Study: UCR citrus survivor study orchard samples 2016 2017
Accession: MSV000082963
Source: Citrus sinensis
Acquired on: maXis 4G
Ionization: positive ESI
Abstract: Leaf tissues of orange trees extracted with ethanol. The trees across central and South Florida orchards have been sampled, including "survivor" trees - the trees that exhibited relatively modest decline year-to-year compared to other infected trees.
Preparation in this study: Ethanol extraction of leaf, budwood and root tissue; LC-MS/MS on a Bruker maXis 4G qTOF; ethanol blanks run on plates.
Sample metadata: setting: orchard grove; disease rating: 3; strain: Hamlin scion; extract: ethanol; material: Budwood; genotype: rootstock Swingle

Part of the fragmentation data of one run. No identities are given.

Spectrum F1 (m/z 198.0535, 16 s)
95.0608; 16
127.0366; 10
129.0186; 4
136.0735; 4
146.0549; 7
147.0298; 6
151.0334; 6
154.1370; 4
177.0117; 6
177.0407; 6
180.0952; 10
182.0374; 5
191.0473; 6
198.0524; 100

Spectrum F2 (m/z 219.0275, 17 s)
90.0546; 15
96.0419; 19
97.0275; 19
116.0727; 15
119.0163; 14
144.0014; 22
147.0906; 19
172.0938; 63
186.0243; 26
191.0575; 17
200.0500; 17
201.1111; 21
203.1843; 17
219.0262; 100

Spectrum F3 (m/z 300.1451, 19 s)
85.0294; 5
93.0678; 3
95.0538; 2
121.0651; 100
122.0694; 5
127.0399; 3
138.0928; 14
144.1004; 2
175.0406; 3
178.0339; 2
244.1132; 2
254.9510; 2
278.0483; 2
300.1442; 32

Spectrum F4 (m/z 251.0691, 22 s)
84.9526; 10
95.0800; 11
163.0625; 9
181.0106; 12
185.0368; 11
191.9231; 8
210.0271; 10
211.0135; 8
218.9545; 9
223.9378; 8
229.0337; 12
234.9406; 13
249.2523; 10
251.0705; 100

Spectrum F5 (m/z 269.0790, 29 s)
85.0304; 12
87.0466; 4
105.0564; 4
136.0619; 100
137.0666; 15
145.0499; 11
163.0610; 7
164.0595; 4
171.0332; 5
229.0888; 4
235.0325; 8
237.9865; 5
239.2303; 12
249.0441; 5

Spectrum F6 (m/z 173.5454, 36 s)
85.0274; 14
97.0347; 12
118.9833; 11
132.0014; 9
134.9949; 6
139.0316; 6
142.9845; 23
145.9847; 7
146.0296; 6
150.0143; 10
153.0376; 7
161.0394; 11
162.0327; 16
171.0436; 100

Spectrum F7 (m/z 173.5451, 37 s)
84.9607; 9
94.9911; 9
117.0691; 8
128.0208; 7
142.9816; 9
148.0415; 10
150.0145; 23
158.1442; 6
158.9882; 6
160.0046; 10
161.0377; 21
162.0364; 40
170.0405; 10
171.0430; 100

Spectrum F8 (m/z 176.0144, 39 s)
106.9949; 41
125.0001; 41
130.0146; 41
132.0031; 88
142.0474; 63
147.0449; 43
148.0117; 100
148.0365; 63
156.9389; 43
156.9619; 88
158.0043; 49
160.0723; 67
166.9573; 39

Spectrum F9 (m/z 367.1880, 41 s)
116.0677; 8
135.1181; 7
160.0787; 14
163.1497; 6
204.1894; 6
246.8985; 9
262.9927; 6
280.9912; 6
303.0244; 7
321.2152; 6
322.1282; 6
332.8093; 8
365.0938; 7
367.1896; 100

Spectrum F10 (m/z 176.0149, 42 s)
106.9929; 21
116.9786; 51
124.9999; 66
132.0042; 51
133.0638; 34
134.9846; 34
151.0821; 45
155.9792; 47
158.0038; 87
160.0765; 100
176.0154; 40

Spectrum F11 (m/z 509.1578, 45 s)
251.0687; 35
260.0934; 4
269.0777; 10
281.0795; 100
282.0812; 20
299.0292; 3
299.0896; 26
300.0942; 4
385.0631; 3
388.8328; 4
462.8357; 4
474.9501; 3
483.3862; 4
492.8481; 5

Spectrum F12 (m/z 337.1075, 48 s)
133.1080; 9
147.1211; 9
160.0598; 10
162.0092; 7
194.8782; 9
195.0562; 9
199.0600; 8
237.0475; 9
259.9045; 7
276.9109; 11
308.3704; 7
312.9240; 12
335.1338; 9
337.1081; 100

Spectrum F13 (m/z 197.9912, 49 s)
124.9979; 8
135.0410; 12
137.0590; 6
138.9633; 7
151.0368; 8
156.9630; 18
158.0047; 9
174.9738; 100
175.9642; 6
176.9832; 15
192.9733; 12

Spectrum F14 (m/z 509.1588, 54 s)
251.0684; 50
260.0991; 6
265.0607; 5
269.0837; 12
281.0797; 100
281.1535; 6
282.0842; 20
285.2044; 6
299.0902; 34
300.0935; 12
304.0022; 7
373.4537; 8
410.4067; 5
507.5012; 5

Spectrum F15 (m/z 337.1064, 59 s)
95.0841; 10
120.0828; 10
121.1044; 9
157.0476; 9
188.9574; 8
202.0864; 7
203.1788; 20
223.0338; 6
231.0528; 13
294.9300; 7
295.9195; 8
305.0905; 8
316.8913; 7
337.1050; 100

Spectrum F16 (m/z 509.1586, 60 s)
209.0106; 9
229.0783; 5
251.0665; 21
269.0898; 12
281.0773; 100
282.0808; 14
288.0811; 10
299.0899; 20
311.1208; 5
387.0944; 7
387.1645; 7
390.8530; 8
446.8785; 5
492.8424; 8

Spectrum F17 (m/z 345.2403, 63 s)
81.0297; 26
95.0850; 21
121.0267; 12
125.0596; 51
183.0016; 13
198.9118; 10
199.9961; 10
203.1759; 12
243.0534; 13
243.1732; 22
244.1668; 13
259.0625; 11
312.1837; 11
345.2390; 100

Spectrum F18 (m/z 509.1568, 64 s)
127.0390; 12
167.0699; 8
227.0947; 10
238.0398; 10
251.0655; 39
281.0193; 10
281.0811; 100
282.0827; 22
299.0899; 44
301.1005; 7
413.2471; 7
419.4202; 7
431.0423; 8
501.0241; 9

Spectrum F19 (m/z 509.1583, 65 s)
137.0589; 6
251.0724; 34
266.0960; 5
269.0806; 18
270.9789; 6
281.0290; 7
281.0789; 100
282.0820; 16
299.0914; 30
322.1076; 6
351.0249; 6
362.8401; 6
422.9648; 7
442.2308; 6

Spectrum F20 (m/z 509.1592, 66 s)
150.8292; 8
251.0744; 28
269.0716; 9
281.0790; 100
284.0822; 6
299.0897; 22
322.1056; 8
339.0073; 6
355.3345; 10
370.0396; 6
375.6953; 6
459.0324; 8
463.1600; 7
509.1609; 7

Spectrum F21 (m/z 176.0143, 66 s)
114.9751; 21
146.9091; 17
148.0236; 24
148.0526; 30
148.9996; 14
152.9485; 33
156.9634; 21
158.0159; 26
176.0133; 100

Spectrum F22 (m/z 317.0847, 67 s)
105.0340; 100
106.0369; 6
123.0433; 10
147.0267; 12
149.0614; 16
195.0590; 7
229.0891; 7
251.0654; 5
295.0529; 5
297.0531; 5
298.0576; 6
312.9429; 5
315.0709; 10
317.0834; 48

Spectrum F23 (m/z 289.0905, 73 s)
131.0519; 11
145.1049; 11
153.0063; 13
175.0399; 18
209.9496; 13
229.0802; 32
235.0379; 12
245.0158; 16
245.0578; 11
251.0682; 81
266.0674; 22
275.0742; 11
285.0220; 14
289.0895; 100

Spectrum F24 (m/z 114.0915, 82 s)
90.9469; 18
114.0926; 100

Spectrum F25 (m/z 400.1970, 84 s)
83.0498; 14
105.0339; 22
109.0276; 15
121.0647; 56
138.0971; 22
227.0906; 12
234.9842; 24
245.0936; 13
274.0714; 12
308.8078; 12
347.1215; 12
361.0052; 12
371.0209; 16
400.1958; 100

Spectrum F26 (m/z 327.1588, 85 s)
87.0051; 10
162.0560; 16
163.0594; 12
239.0706; 16
249.0766; 5
253.0868; 12
256.0747; 5
259.0981; 7
271.1007; 12
275.0634; 6
285.1122; 6
297.1125; 8
308.1122; 8
327.1622; 100

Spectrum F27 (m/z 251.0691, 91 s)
138.9560; 12
145.0244; 12
145.0938; 10
146.0611; 12
147.1257; 12
169.9259; 14
177.0551; 14
194.1169; 17
201.0226; 12
204.0779; 14
205.0566; 13
233.1228; 23
238.0735; 11
251.0705; 100

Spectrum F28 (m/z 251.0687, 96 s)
85.0276; 26
105.0352; 13
127.0399; 16
137.0201; 13
155.0310; 10
169.1971; 11
196.0287; 13
201.0817; 10
203.0250; 15
210.9935; 14
228.9998; 15
244.9771; 12
248.0400; 24
251.0714; 100

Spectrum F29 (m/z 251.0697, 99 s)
86.0944; 6
178.0342; 7
202.2305; 7
211.0126; 10
223.9452; 7
227.9692; 7
231.0511; 8
231.0974; 7
234.9534; 24
239.0450; 7
240.0356; 7
241.0377; 9
248.0380; 7
251.0699; 100

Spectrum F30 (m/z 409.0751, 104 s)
129.1035; 7
145.0282; 10
146.0347; 5
177.0538; 18
199.0341; 18
206.9848; 5
233.0279; 30
248.9233; 4
255.0421; 5
312.0086; 4
331.0512; 5
362.7603; 5
388.9759; 5
409.0752; 100

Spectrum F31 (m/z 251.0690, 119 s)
107.0535; 7
120.0821; 48
146.0580; 9
188.0726; 10
200.9220; 6
203.1843; 5
206.0816; 100
212.0803; 6
221.9651; 6
226.1066; 5
234.0774; 8
234.9471; 10
241.0621; 5
251.0708; 68

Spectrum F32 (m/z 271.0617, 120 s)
120.0810; 100
166.0873; 22
202.0852; 43
206.0776; 55
207.0878; 16
220.0689; 25
222.0401; 15
229.0834; 14
230.0874; 16
234.0777; 20
240.0509; 17
249.0632; 20
264.0581; 32
271.0608; 68

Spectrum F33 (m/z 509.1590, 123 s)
119.0506; 14
163.0576; 9
167.0619; 6
207.0647; 6
248.2607; 9
251.0686; 39
269.0765; 12
281.0811; 100
282.0843; 9
289.0695; 7
299.0920; 26
347.1048; 13
378.1099; 11
464.8900; 7

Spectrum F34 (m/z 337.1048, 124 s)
105.0735; 8
117.0709; 7
177.0079; 7
201.0235; 8
230.1206; 6
232.0968; 8
250.0632; 9
272.0659; 15
294.6765; 7
305.0808; 18
312.9305; 14
315.0768; 7
335.0769; 8
337.1055; 100

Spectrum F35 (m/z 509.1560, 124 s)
153.1320; 10
177.0572; 39
189.1173; 9
251.0670; 100
269.0771; 16
281.0791; 80
282.0847; 24
285.1335; 10
299.0868; 22
299.8633; 11
300.0885; 12
341.1362; 12
488.1909; 12
488.2221; 10

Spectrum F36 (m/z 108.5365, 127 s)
77.9990; 46
87.0051; 60
90.9486; 39
95.0132; 91
96.0109; 100
99.0154; 40

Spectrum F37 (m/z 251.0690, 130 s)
93.0673; 8
121.0276; 8
145.0122; 5
159.0076; 6
167.0670; 7
172.0841; 6
172.9577; 10
199.0489; 7
200.0555; 7
225.0399; 10
232.9299; 7
234.9475; 15
238.1105; 9
251.0689; 100

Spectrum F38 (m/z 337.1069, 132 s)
201.0349; 5
228.1042; 5
249.0647; 5
266.0480; 9
269.0389; 5
281.0879; 5
288.9234; 5
300.9145; 5
312.9364; 7
319.2742; 8
326.0609; 17
330.0078; 5
335.0721; 9
337.1060; 100

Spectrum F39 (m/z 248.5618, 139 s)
124.9895; 15
127.0437; 24
143.0045; 36
151.0400; 100
152.0400; 18
161.0109; 18
179.0251; 16
203.0234; 70
221.0297; 30
229.0902; 17
230.0870; 18
232.9812; 15
237.0278; 13
246.0606; 21

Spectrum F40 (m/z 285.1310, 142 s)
153.1182; 16
161.0434; 15
171.0044; 13
181.0534; 12
218.9633; 13
219.0150; 12
241.0834; 15
248.9719; 18
260.9145; 13
262.9317; 24
262.9510; 41
265.0903; 17
275.0641; 14
285.1296; 100

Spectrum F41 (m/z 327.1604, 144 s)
147.0409; 8
148.9854; 7
169.0575; 7
178.0587; 11
211.0709; 11
239.0725; 23
241.0432; 7
253.0906; 9
255.0657; 16
271.0966; 25
273.1068; 10
285.1156; 39
297.1111; 26
327.1622; 100

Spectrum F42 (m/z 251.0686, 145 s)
107.0507; 6
107.0890; 7
145.0484; 7
145.0677; 6
174.9834; 5
176.0119; 6
187.0797; 6
195.0588; 14
208.0900; 10
209.0569; 7
210.9461; 9
219.0192; 5
229.0788; 6
251.0684; 100

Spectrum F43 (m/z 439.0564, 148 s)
177.0100; 22
201.0081; 27
209.0124; 28
227.0226; 60
237.0275; 32
261.0340; 17
305.0351; 17
339.0351; 28
353.0566; 23
371.0669; 100
377.0512; 50
395.0609; 36
413.0783; 60
439.0594; 32

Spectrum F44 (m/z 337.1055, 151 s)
143.0917; 6
159.0646; 10
166.0623; 6
177.0550; 6
201.0076; 6
207.0621; 8
223.8799; 6
269.0468; 8
278.7667; 6
279.7121; 5
294.1242; 6
294.9198; 10
303.8323; 6
337.1035; 100

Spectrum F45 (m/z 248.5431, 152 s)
131.0869; 19
137.0210; 13
155.9918; 17
171.0807; 13
173.0138; 22
191.0366; 17
192.9850; 23
205.0854; 13
221.0223; 37
230.0929; 15
231.0919; 14
237.0386; 29
238.0768; 100
245.0015; 18

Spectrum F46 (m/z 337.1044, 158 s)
116.9257; 7
117.0253; 8
119.0507; 7
135.9806; 7
177.0579; 11
203.1821; 7
221.1130; 7
229.0869; 7
232.0822; 7
309.0450; 7
315.0647; 8
315.1087; 8
330.9398; 10
337.1036; 100

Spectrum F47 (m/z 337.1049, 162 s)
95.0834; 5
177.0538; 11
178.0535; 6
203.1829; 7
221.1901; 10
229.0856; 5
245.0788; 5
259.0965; 6
293.0881; 11
294.0723; 5
294.9224; 13
312.0240; 6
312.9248; 8
337.1044; 100

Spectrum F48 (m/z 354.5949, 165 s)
143.0018; 18
153.0182; 35
177.0558; 35
201.0540; 19
219.0143; 20
237.0253; 23
261.0529; 16
292.0811; 15
303.0503; 14
303.0877; 66
304.0921; 23
325.0771; 45
334.0804; 53
343.0876; 100

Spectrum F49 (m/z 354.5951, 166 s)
153.0211; 17
177.0551; 34
210.9685; 10
219.0202; 14
233.0129; 13
237.0285; 12
259.0474; 13
261.0538; 15
262.0603; 12
303.0854; 48
304.0937; 15
325.0754; 81
334.0851; 80
343.0869; 100

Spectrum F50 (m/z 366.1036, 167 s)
85.0270; 6
153.0186; 30
175.0399; 7
177.0559; 28
203.0248; 6
207.0662; 23
219.0175; 9
237.0291; 15
303.0867; 45
304.0896; 8
325.0773; 50
326.0793; 6
334.0823; 62
343.0878; 100

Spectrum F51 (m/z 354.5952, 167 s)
85.0255; 20
129.0549; 15
153.0179; 58
177.0445; 12
191.0174; 13
201.0613; 30
237.0363; 11
251.0204; 12
261.0305; 16
285.0533; 12
303.0857; 71
325.0810; 73
334.0847; 31
343.0867; 100

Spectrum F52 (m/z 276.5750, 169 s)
98.9770; 16
119.0498; 37
161.0099; 28
175.0403; 55
203.0233; 16
207.0647; 100
221.0273; 26
222.0410; 21
223.0513; 20
234.9532; 54
252.9614; 21
256.0627; 19
263.0479; 23
265.0658; 47

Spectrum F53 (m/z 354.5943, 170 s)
98.9741; 19
116.9829; 25
142.9669; 14
167.0717; 40
173.0103; 14
191.0119; 15
203.0262; 18
219.0169; 37
265.0879; 14
269.0094; 16
275.9034; 14
301.0707; 100
331.0583; 20
343.0838; 26

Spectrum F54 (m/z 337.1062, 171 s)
89.0619; 5
123.1158; 6
149.0607; 6
159.0451; 5
177.0614; 20
230.9482; 5
252.0502; 6
285.1024; 5
286.0794; 6
297.0856; 6
304.0555; 5
312.9331; 10
317.1409; 7
337.1048; 100

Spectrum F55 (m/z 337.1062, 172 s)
159.0250; 8
167.0697; 12
177.0501; 9
180.0627; 7
193.0997; 7
201.0972; 12
212.9799; 9
229.0127; 9
263.0074; 8
294.9120; 12
311.0749; 9
312.9263; 11
314.9293; 9
337.1064; 100

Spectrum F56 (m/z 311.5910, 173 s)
140.0037; 15
158.0165; 26
165.0714; 11
186.0079; 36
201.0523; 14
204.0203; 56
221.0584; 10
222.0297; 100
250.0601; 15
264.9134; 12
265.0897; 14
292.0770; 15
293.0756; 16
307.0941; 36

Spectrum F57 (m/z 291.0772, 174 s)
115.0514; 14
139.9998; 12
204.0166; 26
220.0312; 17
222.0288; 41
229.0887; 25
242.0445; 17
251.0684; 100
252.0690; 23
257.0719; 23
269.0736; 22
270.0857; 12
275.0704; 15
276.0821; 18

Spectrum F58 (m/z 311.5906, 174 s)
83.0224; 17
140.0059; 16
158.0106; 41
173.0414; 16
186.0089; 22
201.0650; 16
204.0177; 27
222.0264; 100
245.0344; 16
266.0742; 16
275.0741; 21
293.0800; 17
301.0577; 16
307.1043; 22

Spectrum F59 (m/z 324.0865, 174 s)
157.1159; 27
162.0514; 35
207.0245; 28
215.0932; 26
219.0888; 32
271.1007; 35
272.9027; 26
280.8658; 26
281.0765; 100
282.0868; 30
285.1208; 36
294.0666; 31
296.1425; 42
297.0989; 28

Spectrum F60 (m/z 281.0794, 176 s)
109.0678; 14
132.0448; 12
143.9927; 10
161.0573; 10
179.0296; 17
201.0633; 13
211.2095; 13
215.0553; 12
216.0559; 11
234.0278; 10
241.1242; 10
249.0044; 11
249.0692; 12
281.0812; 100

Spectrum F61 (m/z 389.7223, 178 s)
119.0488; 8
159.0899; 6
298.1820; 7
340.2070; 9
349.1416; 13
354.2014; 11
354.7107; 11
354.8901; 9
371.1151; 6
374.0321; 6
375.7247; 14
376.1451; 9
376.2234; 6
389.7231; 100

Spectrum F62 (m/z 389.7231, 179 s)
86.0959; 17
138.1254; 8
177.0452; 9
177.0641; 7
185.1091; 14
248.1784; 9
254.1601; 17
304.6720; 7
340.7067; 8
349.1421; 9
354.2019; 19
375.7258; 28
376.2246; 18
389.7234; 100

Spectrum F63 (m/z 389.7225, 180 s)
86.0944; 24
171.0473; 11
244.1118; 11
245.0613; 13
267.1058; 13
291.0911; 13
296.0539; 13
327.1569; 17
340.2036; 25
340.8073; 13
349.1413; 23
375.7213; 17
376.2235; 12
389.7216; 100

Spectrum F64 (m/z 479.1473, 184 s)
148.0474; 8
187.0375; 7
243.0683; 8
251.0683; 100
252.0748; 15
265.7103; 11
265.9860; 7
269.0393; 12
269.0801; 50
302.0712; 7
318.0925; 10
347.0761; 8
360.3558; 7
468.1396; 6

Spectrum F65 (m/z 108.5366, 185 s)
87.0035; 31
96.0103; 9
97.5173; 12
98.4055; 6
98.5106; 100
98.7371; 6
98.7783; 4
98.9406; 8

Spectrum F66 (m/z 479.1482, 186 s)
147.0442; 6
162.0719; 7
211.1746; 7
229.0848; 9
237.1081; 6
249.1171; 8
251.0680; 100
252.0699; 15
257.0591; 7
269.0788; 56
270.0789; 9
292.0803; 6
362.1025; 8
477.1737; 6

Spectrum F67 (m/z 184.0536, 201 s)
91.0547; 13
131.9748; 19
133.0435; 13
139.0550; 16
141.9602; 29
152.0320; 18
159.9721; 100
161.0368; 34
163.1187; 13
170.0431; 43
172.9652; 13
173.9684; 15
177.9781; 14
179.0060; 13

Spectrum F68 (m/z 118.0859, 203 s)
104.0604; 8
118.0868; 100

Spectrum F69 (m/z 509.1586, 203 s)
177.0545; 37
199.0417; 22
224.1140; 12
251.0701; 75
251.0976; 11
269.0779; 13
280.1436; 16
281.0782; 100
299.0885; 63
337.0536; 16
401.1212; 14
427.1128; 13
461.1158; 12
507.1639; 15

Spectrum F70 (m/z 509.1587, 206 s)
177.0561; 34
222.0457; 11
251.0717; 93
252.0758; 12
269.0796; 23
281.0785; 100
282.0844; 23
287.0537; 12
299.0878; 41
328.9325; 11
337.0459; 13
427.0407; 9
465.5525; 13
467.1464; 9

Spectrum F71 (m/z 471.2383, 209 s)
145.0637; 75
147.0798; 45
165.0712; 51
197.1313; 48
229.0873; 91
235.1120; 54
249.1265; 66
305.1882; 100
323.1983; 63
333.1849; 84
335.1642; 85
375.1930; 66
393.2065; 87
453.2234; 54

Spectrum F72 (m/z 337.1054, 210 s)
150.9639; 5
160.0526; 5
238.0686; 5
243.9278; 6
250.9538; 6
277.9107; 5
294.9115; 8
303.1046; 5
305.0764; 10
315.9223; 5
319.0462; 8
333.1057; 5
335.0647; 4
337.1071; 100

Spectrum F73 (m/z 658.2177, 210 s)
337.1090; 16
338.1083; 11
371.1523; 11
395.1703; 10
449.1662; 10
467.1830; 27
485.1813; 45
486.1934; 15
589.1954; 26
607.2073; 18
617.1830; 21
635.2026; 100
636.2024; 41
658.2178; 10

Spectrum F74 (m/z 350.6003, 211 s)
137.0588; 19
177.0063; 25
190.0722; 12
201.0541; 19
203.0239; 27
219.0215; 12
221.0324; 25
248.0540; 12
272.0644; 27
281.0716; 37
307.0968; 22
315.0815; 100
325.1056; 34
337.1055; 16

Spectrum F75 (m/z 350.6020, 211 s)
158.9934; 16
161.0117; 13
261.0561; 15
263.0591; 15
265.0880; 19
272.0667; 29
281.0667; 23
290.0790; 14
293.0854; 14
307.0950; 14
315.0811; 100
316.0791; 14
323.0626; 12
325.1071; 53

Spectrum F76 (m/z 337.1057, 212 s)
97.0287; 6
98.9786; 6
154.9542; 7
190.0824; 7
234.0941; 11
259.1006; 6
265.0972; 7
287.0605; 7
294.1709; 7
301.0721; 7
312.9384; 6
316.0746; 6
330.9251; 6
337.1049; 100

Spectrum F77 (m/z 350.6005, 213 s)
158.9913; 98
178.0610; 61
221.0324; 63
251.0841; 98
259.1551; 61
272.0593; 78
274.1149; 76
281.0592; 74
282.0819; 72
289.8711; 93
299.0315; 59
338.0771; 61
339.1190; 76
341.0851; 100

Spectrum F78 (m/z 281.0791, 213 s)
139.0233; 15
181.0388; 11
187.0029; 12
190.0619; 10
219.0247; 10
229.0851; 13
234.1618; 14
234.9622; 10
239.9342; 13
244.0960; 10
250.7976; 11
261.9169; 9
270.0887; 9
281.0813; 100

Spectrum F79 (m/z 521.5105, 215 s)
105.0350; 15
168.0455; 13
207.0707; 12
260.0968; 15
261.1094; 18
265.0884; 28
281.0776; 26
357.3884; 14
405.1283; 16
439.1387; 17
494.4402; 13
498.4920; 48
507.5052; 100
507.9912; 30

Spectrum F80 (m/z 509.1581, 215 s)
85.0271; 10
105.0343; 11
145.0291; 20
177.0530; 66
251.0717; 34
269.0847; 10
281.0805; 100
282.0753; 10
299.0868; 19
377.6638; 34
386.2489; 9
506.1573; 28
507.2215; 12
509.1562; 11

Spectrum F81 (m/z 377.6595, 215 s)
199.0748; 2
215.0206; 2
271.0724; 2
288.1305; 3
346.1431; 2
348.6590; 3
354.1529; 7
354.6585; 4
362.6589; 4
363.1500; 5
368.4230; 2
368.6583; 6
369.1543; 5
377.6595; 100

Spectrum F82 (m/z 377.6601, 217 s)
163.0424; 3
224.0877; 3
229.0895; 3
237.0942; 3
262.1153; 3
313.1443; 4
328.0939; 3
353.6690; 3
354.6539; 11
361.1819; 3
362.6571; 4
364.8734; 3
369.1652; 3
377.6588; 100

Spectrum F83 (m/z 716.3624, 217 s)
157.1000; 8
167.0817; 11
195.1141; 8
236.1106; 7
254.1210; 7
351.1587; 9
369.1736; 9
464.2585; 13
482.2595; 16
502.8065; 7
629.2786; 7
688.3616; 7
714.3793; 26
716.3622; 100

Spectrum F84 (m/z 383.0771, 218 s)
95.0489; 10
105.0328; 100
106.0388; 7
207.0687; 5
229.0867; 11
237.0199; 6
266.0724; 8
313.1412; 17
354.9019; 6
360.8334; 7
371.1060; 19
372.1077; 12
379.0673; 11
383.0760; 47

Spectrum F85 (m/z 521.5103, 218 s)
137.0631; 14
177.0568; 17
214.0361; 14
229.0876; 15
267.0972; 17
291.0638; 16
297.0884; 14
453.9496; 16
463.8407; 14
492.2402; 17
507.4985; 100
507.9950; 26
510.0070; 16
519.0070; 16

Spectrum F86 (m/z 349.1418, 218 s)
84.9631; 14
105.0343; 12
120.0800; 14
121.0394; 10
132.0340; 13
135.0018; 12
139.0412; 11
268.8515; 11
274.0680; 14
290.9101; 13
298.9060; 10
307.0278; 13
323.1519; 12
349.1409; 100

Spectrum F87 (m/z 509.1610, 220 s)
229.0840; 9
251.0670; 52
269.0799; 37
280.6962; 10
281.0797; 100
282.0850; 19
290.8959; 8
299.0937; 27
300.0921; 13
306.9215; 11
333.2065; 8
408.4849; 9
411.0528; 8
425.1475; 8

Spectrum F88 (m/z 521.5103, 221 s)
95.0097; 28
99.0393; 19
207.0661; 27
245.1114; 20
256.1345; 25
265.0847; 22
281.0904; 23
459.1020; 18
498.4966; 56
498.9937; 20
507.5008; 100
508.0013; 30
508.4966; 22
517.5221; 18

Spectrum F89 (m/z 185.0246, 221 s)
98.9628; 11
133.0404; 12
133.9786; 39
140.1339; 12
142.9846; 17
143.0224; 12
161.0388; 89
162.1886; 21
163.1140; 12
170.0413; 100
170.0725; 10
171.0470; 22
173.0494; 11
179.0520; 63

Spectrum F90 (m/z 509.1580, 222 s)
177.0526; 18
195.1420; 12
251.0735; 35
259.1044; 12
281.0780; 100
284.9900; 12
299.0916; 23
388.8926; 16
399.1257; 17
400.8595; 11
424.8228; 11
459.0195; 12
506.1687; 13
507.1731; 17

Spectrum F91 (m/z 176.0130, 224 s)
116.9611; 62
120.0179; 32
131.9722; 50
142.0480; 62
145.0294; 100
152.0334; 85
158.0036; 65
160.0856; 47
161.1941; 65
170.0386; 59
